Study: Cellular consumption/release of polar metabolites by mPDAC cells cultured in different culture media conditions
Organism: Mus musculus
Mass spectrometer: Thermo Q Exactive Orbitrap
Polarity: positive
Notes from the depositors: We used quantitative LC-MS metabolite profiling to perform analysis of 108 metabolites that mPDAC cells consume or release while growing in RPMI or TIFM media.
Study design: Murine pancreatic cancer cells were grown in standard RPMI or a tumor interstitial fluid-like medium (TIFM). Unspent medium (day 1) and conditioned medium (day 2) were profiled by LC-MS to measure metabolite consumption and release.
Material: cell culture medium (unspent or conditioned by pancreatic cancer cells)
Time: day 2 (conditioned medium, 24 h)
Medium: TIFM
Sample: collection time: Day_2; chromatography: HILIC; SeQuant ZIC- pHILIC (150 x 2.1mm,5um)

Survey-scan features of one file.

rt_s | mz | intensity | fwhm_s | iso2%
617 | 106.050 | 8.9e6 | 9 | 3
618 | 109.060 | 1.4e7 | 11 | -
618 | 119.073 | 1.3e6 | 11 | -
619 | 76.040 | 2.6e7 | 13 | -
619 | 78.046 | 1.9e7 | 8 | -
619 | 117.066 | 1.6e6 | 11 | -
621 | 81.045 | 1.1e6 | 193 | -
621 | 148.053 | 1.1e6 | 9 | -
623 | 212.096 | 3.6e7 | 28 | 5
623 | 367.140 | 4.0e6 | 9 | -
623 | 189.091 | 1.5e6 | 11 | -
623 | 194.085 | 1.5e6 | 29 | -
624 | 184.074 | 7.9e8 | 11 | 1
624 | 118.061 | 2.2e7 | 14 | -
624 | 262.051 | 1.8e7 | 12 | 4
624 | 206.056 | 2.5e6 | 14 | -
624 | 185.071 | 2.0e6 | 12 | -
624 | 125.000 | 1.4e6 | 9 | -
624 | 148.069 | 1.0e6 | 13 | -
625 | 102.055 | 1.9e6 | 13 | -
625 | 359.170 | 1.6e6 | 8 | -
625 | 149.058 | 1.1e6 | 11 | -
626 | 148.061 | 2.7e8 | 14 | 1
626 | 84.045 | 2.2e6 | 8 | -
626 | 155.082 | 1.2e6 | 14 | -
626 | 184.090 | 1.0e6 | 9 | -
626 | 106.069 | 9.4e5 | 12 | -
627 | 153.078 | 1.6e8 | 14 | -
627 | 152.074 | 4.4e6 | 14 | -
628 | 184.048 | 9.3e5 | 6 | -
630 | 176.103 | 1.3e8 | 14 | -
630 | 104.107 | 3.8e6 | 4 | -
630 | 271.142 | 3.2e6 | 13 | -
630 | 148.056 | 1.8e6 | 6 | -
630 | 153.084 | 9.3e5 | 13 | -
631 | 182.124 | 3.5e7 | 14 | -
631 | 198.085 | 3.0e6 | 11 | -
631 | 177.101 | 1.4e6 | 12 | -
632 | 159.077 | 2.9e7 | 14 | 1
632 | 181.120 | 1.5e6 | 13 | -
633 | 138.059 | 1.5e7 | 4 | -
633 | 165.097 | 7.0e6 | 14 | -
633 | 200.103 | 1.4e6 | 11 | -
634 | 104.107 | 3.8e7 | 5 | -
635 | 162.077 | 9.7e6 | 11 | -
635 | 168.097 | 3.7e6 | 11 | -
635 | 144.066 | 1.0e6 | 12 | -
638 | 138.059 | 3.4e7 | 9 | -
638 | 134.045 | 2.5e7 | 11 | 1
639 | 363.167 | 1.4e6 | 12 | -
640 | 104.107 | 3.9e8 | 5 | -
640 | 113.164 | 1.8e7 | 5 | -
641 | 281.138 | 1.1e6 | 12 | -
645 | 104.102 | 2.8e6 | 7 | -
645 | 88.076 | 2.0e6 | 57 | -
645 | 104.095 | 1.8e6 | 5 | -
646 | 148.061 | 3.0e7 | 11 | -
646 | 212.044 | 4.7e6 | 12 | -
646 | 104.114 | 1.4e6 | 18 | -
646 | 182.085 | 1.2e6 | 27 | -
646 | 104.092 | 1.1e6 | 8 | -
647 | 276.120 | 4.3e6 | 11 | -
649 | 104.103 | 6.6e6 | 12 | -
649 | 104.100 | 1.7e6 | 7 | -
649 | 104.091 | 1.3e6 | 7 | -
650 | 113.164 | 3.8e7 | 13 | -
651 | 104.107 | 9.8e8 | 12 | -
651 | 105.111 | 5.5e7 | 19 | -
651 | 205.082 | 5.4e6 | 11 | -
653 | 104.104 | 6.3e6 | 17 | -
653 | 105.104 | 3.1e6 | 19 | -
653 | 104.096 | 3.0e6 | 7 | -
653 | 104.116 | 2.6e6 | 11 | -
653 | 104.101 | 1.7e6 | 10 | -
656 | 104.107 | 8.7e8 | 10 | -
658 | 105.042 | 1.1e6 | 20 | -
660 | 104.071 | 1.1e7 | 27 | -
660 | 100.112 | 9.6e5 | 27 | -
663 | 122.071 | 2.2e6 | 14 | -
664 | 241.032 | 2.0e6 | 11 | -
665 | 144.048 | 2.4e6 | 17 | 4
666 | 265.113 | 3.7e7 | 18 | 4
666 | 249.046 | 1.5e6 | 11 | -
669 | 142.027 | 1.0e7 | 8 | -
669 | 283.046 | 9.3e5 | 10 | -
678 | 104.107 | 4.9e7 | 5 | -
700 | 104.071 | 5.0e6 | 25 | -
701 | 104.107 | 7.1e6 | 19 | -
702 | 134.118 | 2.3e6 | 23 | -
713 | 227.126 | 1.1e6 | 59 | -
716 | 427.096 | 6.4e6 | 12 | 7
717 | 104.071 | 7.3e6 | 5 | -
717 | 278.064 | 1.2e6 | 12 | -
718 | 203.151 | 1.3e6 | 17 | -
723 | 114.067 | 6.4e6 | 73 | -
723 | 277.104 | 3.0e6 | 12 | 1
733 | 156.077 | 3.2e6 | 63 | -
740 | 132.077 | 3.4e6 | 16 | -
745 | 104.071 | 8.3e6 | 7 | -
747 | 613.160 | 4.1e6 | 13 | 8
747 | 633.227 | 9.6e5 | 13 | 10
750 | 104.071 | 7.8e6 | 32 | -
750 | 104.107 | 1.8e6 | 24 | -
756 | 132.077 | 2.5e6 | 12 | -
767 | 210.062 | 1.6e6 | 10 | 2
769 | 215.017 | 1.1e7 | 10 | 1
769 | 256.044 | 1.3e6 | 10 | -
773 | 121.088 | 1.1e6 | 5 | -
779 | 133.098 | 1.1e8 | 8 | -
779 | 269.163 | 5.0e6 | 16 | 1
780 | 138.114 | 2.3e7 | 16 | -
780 | 116.071 | 1.1e7 | 20 | -
780 | 115.087 | 4.5e6 | 14 | -
780 | 83.061 | 9.6e5 | 16 | -
781 | 121.088 | 2.0e6 | 8 | -
782 | 134.101 | 6.1e6 | 22 | 1
785 | 88.076 | 1.2e6 | 8 | -
786 | 132.077 | 2.2e6 | 47 | -
795 | 114.067 | 1.7e6 | 36 | -
804 | 104.071 | 6.4e6 | 10 | -
814 | 104.071 | 7.0e6 | 13 | -
822 | 104.071 | 7.0e6 | 53 | -
841 | 132.077 | 1.8e6 | 107 | -
843 | 136.107 | 1.5e6 | 10 | -
844 | 147.113 | 3.7e7 | 19 | -
844 | 153.133 | 7.3e6 | 19 | -
846 | 130.087 | 1.5e7 | 19 | -
867 | 181.129 | 9.2e5 | 27 | -
875 | 183.144 | 1.1e6 | 26 | -
876 | 181.148 | 2.2e6 | 25 | -
878 | 182.137 | 3.7e6 | 26 | -
878 | 181.150 | 9.2e5 | 25 | -
879 | 164.113 | 1.7e6 | 30 | -
880 | 181.140 | 2.8e8 | 26 | -
881 | 135.115 | 1.3e6 | 29 | -
882 | 180.136 | 1.2e7 | 27 | -
882 | 181.133 | 1.6e6 | 24 | -
920 | 104.071 | 5.9e6 | 16 | -
939 | 104.071 | 5.4e6 | 5 | -
944 | 104.071 | 5.3e6 | 5 | -
956 | 104.071 | 5.2e6 | 7 | -
964 | 104.071 | 5.4e6 | 6 | -
971 | 104.071 | 5.0e6 | 6 | -
